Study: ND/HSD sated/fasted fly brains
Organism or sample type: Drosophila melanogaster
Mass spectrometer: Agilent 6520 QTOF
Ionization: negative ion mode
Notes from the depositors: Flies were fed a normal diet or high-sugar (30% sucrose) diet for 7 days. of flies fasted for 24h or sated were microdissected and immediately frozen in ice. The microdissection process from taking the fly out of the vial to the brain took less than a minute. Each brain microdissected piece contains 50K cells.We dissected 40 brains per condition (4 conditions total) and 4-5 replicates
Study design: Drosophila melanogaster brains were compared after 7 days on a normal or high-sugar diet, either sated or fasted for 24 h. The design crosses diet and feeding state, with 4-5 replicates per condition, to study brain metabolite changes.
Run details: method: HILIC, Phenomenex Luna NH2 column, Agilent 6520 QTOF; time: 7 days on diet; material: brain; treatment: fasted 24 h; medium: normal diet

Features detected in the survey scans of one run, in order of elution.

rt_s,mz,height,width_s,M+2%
1169,270.883,1.2e3,20,-
1169,639.951,1.0e3,5,-
1169,355.125,7.5e2,12,-
1169,59.015,7.4e2,27,-
1170,561.977,1.9e3,6,-
1170,383.057,1.5e3,9,-
1170,675.974,1.1e3,5,-
1170,211.002,8.5e2,6,-
1170,399.028,8.4e2,5,-
1170,672.982,6.8e2,4,-
1171,708.137,1.9e3,6,-
1171,134.047,1.6e3,8,-
1171,248.973,1.0e3,25,-
1171,638.146,8.3e2,5,-
1171,283.264,6.8e2,24,-
1172,330.899,1.4e3,4,-
1172,372.859,1.3e3,7,-
1172,563.984,8.6e2,7,-
1172,114.928,7.9e2,21,-
1172,408.877,7.5e2,7,-
1173,466.016,1.9e3,7,-
1173,481.986,1.2e3,7,-
1174,512.081,9.8e2,8,-
1175,481.029,8.4e2,8,-
1177,383.157,9.3e2,18,-
1177,143.108,7.9e2,27,-
1178,202.975,1.5e3,16,-
1179,353.031,9.5e2,13,-
1179,278.922,9.3e2,9,-
1180,276.898,8.5e2,4,-
1181,300.951,8.7e2,16,-
1182,356.860,1.3e3,9,-
1183,196.930,1.5e3,35,-
1183,118.955,6.8e2,8,-
1184,96.969,1.5e3,12,-
1184,78.044,1.0e3,17,-
1184,150.934,7.8e2,22,-
1184,141.016,7.5e2,26,-
1184,280.911,7.5e2,24,-
1185,352.855,1.5e3,21,-
1185,292.883,1.0e3,13,-
1186,256.898,1.6e3,17,-
1187,336.889,1.9e3,11,-
1188,214.939,1.3e3,17,-
1188,276.894,1.1e3,17,-
1189,78.960,2.1e3,36,-
1189,355.125,1.4e3,12,-
1189,360.877,7.0e2,17,-
1190,96.971,1.5e3,26,-
1190,212.903,8.5e2,23,-
1192,352.860,1.4e3,10,-
1194,340.881,7.7e2,20,-
1195,175.948,1.9e3,31,-
1195,256.898,1.8e3,24,-
1195,138.933,6.8e2,35,-
1195,574.763,6.7e2,13,-
1196,376.845,1.1e3,19,-
1196,514.785,7.5e2,17,-
1197,392.860,2.1e3,11,-
1197,432.824,2.1e3,15,-
1197,474.833,8.6e2,6,-
1197,375.846,8.2e2,15,-
1197,564.830,6.9e2,19,-
1197,442.864,6.8e2,11,-
1198,408.876,2.1e3,8,-
1198,450.836,1.9e3,15,-
1198,354.851,1.8e3,11,-
1198,394.846,1.7e3,12,-
1198,350.850,1.3e3,16,-
1198,278.921,1.2e3,18,-
1198,332.892,9.6e2,12,-
1198,118.952,9.6e2,25,-
1198,454.819,8.5e2,12,-
1198,470.837,7.8e2,12,-
1198,510.799,7.7e2,13,-
1198,348.907,6.9e2,14,-
1199,408.879,2.1e3,14,-
1199,416.862,2.1e3,9,49
1199,235.914,2.0e3,14,-
1199,512.789,1.3e3,15,-
1199,452.823,1.1e3,12,-
1199,295.881,1.1e3,11,-
1199,260.914,9.5e2,23,-
1199,632.772,7.1e2,8,-
1199,315.883,6.7e2,13,-
1200,313.891,2.0e3,12,-
1200,468.845,1.5e3,14,-
1200,486.856,1.5e3,15,-
1200,554.807,1.2e3,15,67
1200,316.874,9.4e2,20,-
1200,253.923,9.2e2,24,-
1200,397.861,8.3e2,14,-
1200,580.809,7.5e2,13,-
1201,291.030,1.3e3,27,-
1201,214.935,1.2e3,9,-
1201,475.837,1.0e3,10,-
1201,276.888,8.5e2,8,-
1201,536.798,7.3e2,17,-
1204,123.035,1.6e3,13,-
1204,112.938,1.0e3,9,-
